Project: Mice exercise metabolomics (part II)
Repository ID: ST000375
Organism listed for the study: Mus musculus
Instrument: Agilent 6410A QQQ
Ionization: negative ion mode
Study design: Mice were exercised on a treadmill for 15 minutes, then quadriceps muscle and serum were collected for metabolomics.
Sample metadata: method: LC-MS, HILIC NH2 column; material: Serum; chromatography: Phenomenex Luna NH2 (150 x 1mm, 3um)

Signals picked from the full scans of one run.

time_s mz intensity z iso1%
1091 1101.068 1.2e3 1 40
1091 1087.097 1.1e3 1 58
1092 737.044 1.6e3 1 37
1092 711.097 1.6e3 1 52
1092 703.072 1.6e3 1 33
1092 128.036 1.4e3 - -
1092 138.980 1.2e3 - -
1092 457.111 8.3e2 - -
1093 693.087 2.5e3 1 32
1093 401.059 1.4e3 - -
1093 155.047 1.4e3 - -
1093 136.032 9.1e2 - -
1093 1089.078 8.5e2 1 47
1094 451.015 1.5e3 - -
1094 766.160 1.2e3 - -
1094 423.971 9.5e2 - -
1095 336.016 1.1e3 - -
1096 194.905 1.5e3 - -
1098 132.937 1.5e3 - -
1099 189.042 1.2e3 - -
1099 248.044 1.1e3 - -
1099 134.926 8.9e2 - -
1100 255.235 3.9e3 - -
1100 249.038 3.0e3 - -
1100 234.922 1.9e3 - -
1100 173.958 1.1e3 - -
1100 287.911 1.1e3 - -
1100 141.018 8.1e2 - -
1101 203.057 1.1e3 - -
1101 489.276 9.3e2 - -
1102 325.020 2.3e3 - -
1102 274.054 1.2e3 - -
1102 257.821 1.0e3 - -
1103 339.036 1.4e3 - -
1103 489.282 9.2e2 - -
1104 214.918 8.6e2 - -
1104 331.102 8.4e2 - -
1105 327.020 1.0e3 - -
1106 157.127 1.4e3 - -
1106 345.089 1.4e3 - -
1106 250.979 1.2e3 - -
1106 268.901 1.1e3 - -
1106 138.942 9.5e2 - -
1107 199.806 1.0e3 - -
1107 470.258 8.2e2 - -
1108 233.925 2.1e3 - -
1108 261.059 1.4e3 - -
1108 662.158 1.2e3 - -
1108 209.936 1.1e3 - -
1108 143.110 9.7e2 - -
1109 248.977 2.4e3 - -
1109 132.941 1.5e3 - -
1110 258.922 1.8e3 - -
1110 364.891 1.3e3 1 31
1110 199.806 9.9e2 - -
1110 203.058 9.8e2 - -
1111 292.894 1.3e3 - -
1112 255.826 8.9e2 - -
1113 248.975 2.4e3 - -
1113 205.038 2.2e3 - -
1113 283.266 2.1e3 - -
1116 460.923 8.4e2 - -
1116 300.021 8.2e2 - -
1117 301.014 3.4e3 - -
1117 372.973 3.2e3 - -
1117 410.084 1.4e3 - -
1117 539.066 1.0e3 - -
1117 116.963 9.4e2 - -
1117 143.109 9.2e2 - -
1117 199.046 8.1e2 - -
1118 147.032 2.9e3 - -
1118 228.982 2.6e3 - -
1118 179.032 1.3e3 - -
1119 425.093 3.2e3 1 23
1119 87.011 2.6e3 - -
1119 579.027 1.8e3 - -
1119 196.037 1.6e3 - -
1119 154.994 1.3e3 - -
1119 300.017 1.1e3 - -
1119 134.039 1.1e3 - -
1119 424.096 8.7e2 - -
1120 417.099 1.0e3 - -
1121 371.973 8.8e2 - -
1124 184.987 8.2e2 - -
1126 258.926 1.7e3 - -
1126 209.940 9.7e2 - -
1127 197.810 2.8e3 - -
1127 59.016 1.4e3 - -
1128 132.941 1.4e3 - -
1128 287.912 1.3e3 - -
1129 85.031 3.6e3 - -
1129 136.940 1.9e3 - -
1130 221.845 8.0e2 - -
1131 60.995 9.3e2 - -
1132 250.980 1.1e3 - -
1133 134.894 1.1e3 - -
1134 261.057 1.2e3 - -
1134 327.018 1.0e3 - -
1134 114.928 9.2e2 - -
1135 160.844 1.7e3 - -
1135 132.938 1.6e3 - -
1136 345.092 9.3e2 - -
1137 168.992 1.6e3 - -
1137 174.954 1.6e3 - -
1137 256.238 9.0e2 - -
1138 339.036 1.3e3 - -
1140 249.038 3.0e3 - -
1141 250.984 1.2e3 - -
1141 285.099 9.6e2 - -
1141 268.900 8.9e2 - -
1142 174.953 1.9e3 - -
1142 255.823 1.3e3 - -
1142 199.807 1.2e3 - -
1142 196.906 1.0e3 - -
1142 220.887 8.6e2 - -
1143 274.056 1.2e3 - -
1144 487.285 2.0e3 - -
1144 219.846 1.0e3 - -
1144 470.257 8.2e2 - -
1145 162.841 1.4e3 - -
1145 138.943 1.1e3 - -
1148 195.812 2.1e3 - -
1148 257.820 1.4e3 - -
1149 250.981 1.2e3 - -
1149 246.890 8.3e2 - -
1150 157.125 1.5e3 - -
1150 209.937 1.5e3 - -
1151 325.022 2.0e3 1 27
1151 173.960 1.6e3 - -
1151 255.826 1.4e3 - -
1151 316.064 8.3e2 - -
1152 255.235 3.7e3 - -
1152 297.825 8.5e2 - -
1152 193.058 8.1e2 - -
1154 327.016 1.1e3 - -
1155 233.926 3.0e3 - -
1155 78.961 1.3e3 - -
1156 197.809 2.2e3 - -
1156 503.278 1.2e3 - -
1156 289.911 9.6e2 - -
1157 167.981 2.0e3 - -
1157 433.296 1.2e3 - -
1157 461.271 8.9e2 - -
1158 136.938 1.9e3 - -
1159 336.900 1.7e3 - -
1159 287.914 1.7e3 - -
1159 268.900 9.5e2 - -
1159 134.894 9.4e2 - -
1160 274.053 1.3e3 - -
1160 214.916 1.2e3 - -
1160 110.901 8.3e2 - -
1161 330.920 1.2e3 - -
1161 263.052 8.1e2 - -
1163 257.926 8.7e2 - -
1164 366.887 1.1e3 - -
1166 521.938 1.6e3 - -
1166 176.047 1.2e3 - -
1166 261.062 8.3e2 - -
1167 499.956 2.4e3 - -
1167 346.060 2.0e3 - -
1167 537.912 1.9e3 - -
1167 501.947 1.7e3 - -
1167 485.968 1.3e3 - -
1168 504.001 2.4e3 - -
1168 294.996 1.8e3 - -
1168 194.910 1.8e3 - -
1168 853.053 1.7e3 - -
1168 485.976 1.6e3 - -
1168 483.983 1.3e3 - -
1168 134.897 1.1e3 - -
1168 891.010 8.6e2 - -
1168 539.911 8.4e2 - -
1168 523.935 8.4e2 - -
1171 433.299 1.0e3 - -
1172 290.910 8.4e2 - -
1173 249.039 2.7e3 - -
1173 310.903 1.6e3 - -
1173 196.909 1.2e3 - -
1173 261.059 1.1e3 - -
1173 143.113 9.8e2 - -
1174 214.918 1.2e3 - -
1174 385.001 9.9e2 - -
1174 211.932 9.2e2 - -
1174 396.866 8.4e2 - -
1174 461.272 8.3e2 - -
1174 219.847 8.1e2 - -
1175 258.923 2.8e3 - -
1175 364.891 1.9e3 - -
1175 312.908 1.6e3 - -
1175 366.892 1.4e3 - -
1175 268.903 1.2e3 - -
1176 997.014 1.1e3 - -
1176 289.908 8.1e2 - -
1178 310.907 1.7e3 - -
1179 173.966 1.2e3 - -
1179 489.284 9.3e2 - -
1180 174.960 1.9e3 - -
1183 132.941 1.3e3 - -
1183 119.031 9.5e2 - -
1183 212.935 8.2e2 - -
